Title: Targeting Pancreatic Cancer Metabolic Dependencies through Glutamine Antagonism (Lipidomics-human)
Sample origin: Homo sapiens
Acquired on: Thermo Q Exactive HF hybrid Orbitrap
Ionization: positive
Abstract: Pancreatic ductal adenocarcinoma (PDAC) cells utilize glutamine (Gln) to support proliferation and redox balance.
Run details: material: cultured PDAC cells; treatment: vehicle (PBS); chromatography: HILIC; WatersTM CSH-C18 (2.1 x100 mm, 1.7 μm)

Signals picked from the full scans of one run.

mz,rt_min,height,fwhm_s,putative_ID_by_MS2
86.0971,11.76,6.0e5,46,
118.0865,11.76,3.6e5,13,
367.1387,11.76,2.5e5,13,
162.0763,11.80,2.3e5,12,
156.1116,11.83,2.0e5,14,
184.0285,11.85,8.6e5,13,
156.0413,11.85,2.6e5,6,
165.0494,11.85,2.0e5,9,
139.0553,11.89,7.3e5,13,
98.9847,11.89,2.3e5,10,
89.0685,11.89,2.2e5,29,
184.0296,11.91,4.3e5,9,
95.0610,11.91,2.7e5,47,
118.0795,11.93,4.7e6,32,
93.0453,11.93,2.3e5,30,
156.0769,11.95,2.3e7,35,
165.0881,11.95,1.9e7,32,
110.0717,11.95,6.9e6,34,
164.0849,11.95,7.7e5,30,
129.1389,11.95,5.8e5,163,
76.0401,11.97,7.7e5,14,
83.0611,11.97,3.6e5,29,
164.0912,11.97,2.5e5,27,
79.0438,11.97,2.3e5,11,
238.0450,11.97,2.0e5,11,
178.0588,11.97,1.8e5,23,
216.0632,12.00,9.4e5,13,
106.0504,12.08,8.5e5,14,
339.0695,12.08,2.0e5,18,
110.0575,12.10,1.1e6,13,
204.0868,12.17,6.9e5,15,
608.0881,12.17,5.3e5,16,
138.0551,12.17,4.7e5,15,
245.1131,12.17,3.9e5,13,
212.0433,12.19,1.8e6,15,
315.0584,12.19,4.4e5,17,
159.0766,12.19,2.0e5,11,
112.0510,12.26,2.1e5,80,
399.1444,12.37,8.4e5,22,S-adenosyl-L-methionine; C15H22N6O5S [M+H]+
147.0767,12.44,2.6e5,5,
162.9846,12.74,4.6e5,723,
335.0737,12.90,5.2e5,13,
121.9583,13.13,2.1e5,783,
204.2265,13.29,4.2e5,131,
112.1125,13.29,3.4e5,159,
215.2231,13.34,2.8e5,246,
250.0510,13.34,2.6e5,21,
223.0748,13.36,1.0e6,19,
405.0092,13.36,3.8e5,12,
260.0442,13.38,4.7e5,18,
244.0793,13.38,3.4e5,15,
399.0806,13.38,1.8e5,11,
203.0528,13.41,4.3e6,18,
234.0772,13.41,1.3e6,18,C7H17NNaO4S+
375.1145,13.82,5.5e5,12,
305.0979,13.84,4.6e5,12,
148.0606,13.84,2.9e5,12,
139.0180,13.91,2.0e6,760,
197.0599,13.98,2.6e5,50,
128.9538,14.04,2.8e5,55,
164.9816,14.04,2.4e5,458,
242.6421,14.37,9.2e5,18,
136.0620,14.37,3.1e5,168,
307.0833,14.42,1.2e6,17,
307.5846,14.42,1.8e5,16,
613.1591,14.44,4.5e5,16,
74.0972,14.65,6.4e6,25,
75.1005,14.65,3.0e5,25,
104.1075,14.82,5.0e6,22,
308.0910,14.84,1.4e6,16,
218.9748,14.86,3.9e5,22,
260.0013,14.86,2.0e5,22,
142.9388,14.86,1.8e5,20,
265.1118,15.29,2.2e5,32,
123.0407,15.45,2.2e5,743,
134.1178,15.69,3.9e5,22,
203.1506,16.38,4.3e5,19,
322.0769,17.12,9.0e5,14,C11H16NO10+
189.1599,17.12,3.0e5,18,
133.0974,17.77,1.9e5,24,
116.0710,17.79,2.4e5,26,
100.1127,17.81,1.0e6,48,
171.9596,18.14,2.8e5,506,
130.9331,18.16,2.2e5,480,
246.1813,18.44,1.2e6,21,C11H24N3O3+
137.0712,18.67,2.6e5,23,
147.1129,19.39,1.3e6,22,
130.0865,19.39,9.0e5,22,
155.1271,19.41,1.1e6,22,
84.0815,19.41,4.8e5,28,
137.1036,19.43,7.1e5,22,
90.0953,19.43,4.1e5,24,
175.1191,20.38,3.8e6,27,
185.1274,20.49,1.2e7,27,
97.9919,20.49,1.6e6,776,
184.1243,20.49,5.0e5,25,
188.1759,22.20,9.5e5,255,
157.1701,22.69,2.6e5,108,
236.8973,23.43,1.9e5,291,
143.0398,24.12,4.0e5,224,
250.0510,24.51,1.8e5,23,
128.9805,24.74,4.5e5,9,
162.9291,24.76,5.1e5,43,
128.9803,24.78,7.8e5,4,
212.0328,24.80,5.5e5,33,
128.9791,24.83,5.5e5,7,
234.9177,24.87,1.3e7,19,
380.8742,24.87,2.0e6,16,
314.9023,24.87,7.5e5,17,
486.8380,24.87,4.4e5,18,
128.9537,24.89,8.4e7,22,
274.9101,24.89,9.8e6,18,
168.9460,24.89,6.5e6,22,
340.8818,24.89,4.2e6,17,
208.9385,24.89,1.7e6,19,
318.8998,24.89,1.1e6,17,
446.8456,24.89,1.0e6,17,
402.8818,24.89,7.2e5,16,
424.8636,24.89,5.3e5,17,
296.9179,24.89,5.1e5,18,
486.8638,24.89,2.9e5,17,
308.8854,24.89,2.7e5,24,
354.8947,24.89,2.3e5,17,
420.8662,24.89,2.1e5,17,
570.8460,24.89,2.0e5,16,
374.8570,24.89,2.0e5,23,
464.8823,24.89,1.9e5,17,
252.9282,24.91,3.3e5,18,
552.8093,24.91,3.1e5,23,
268.8931,24.93,4.4e5,27,
202.9216,24.96,9.3e5,33,
234.0771,24.96,7.3e5,44,
136.9499,24.98,2.8e5,43,
128.9803,25.00,8.3e5,14,
128.9277,25.04,6.1e5,6,
128.9279,25.06,4.7e5,6,
166.9750,25.06,2.4e5,37,
96.9579,25.12,3.1e5,364,
144.9277,25.53,1.1e6,20,
218.8957,25.53,2.1e5,14,
160.9015,25.77,2.0e6,41,
162.8996,25.77,2.8e5,37,
298.8134,25.77,2.2e5,30,
78.9564,25.79,2.8e5,40,
176.8754,25.87,5.1e6,22,
94.9302,25.87,3.3e6,24,
314.7872,25.87,2.1e5,21,
250.0511,25.89,1.1e6,54,
96.9283,25.89,5.3e5,22,
243.9807,25.91,3.5e5,33,
194.8771,25.91,3.0e5,34,
144.9277,26.30,6.0e5,26,
218.8957,26.33,1.9e5,23,
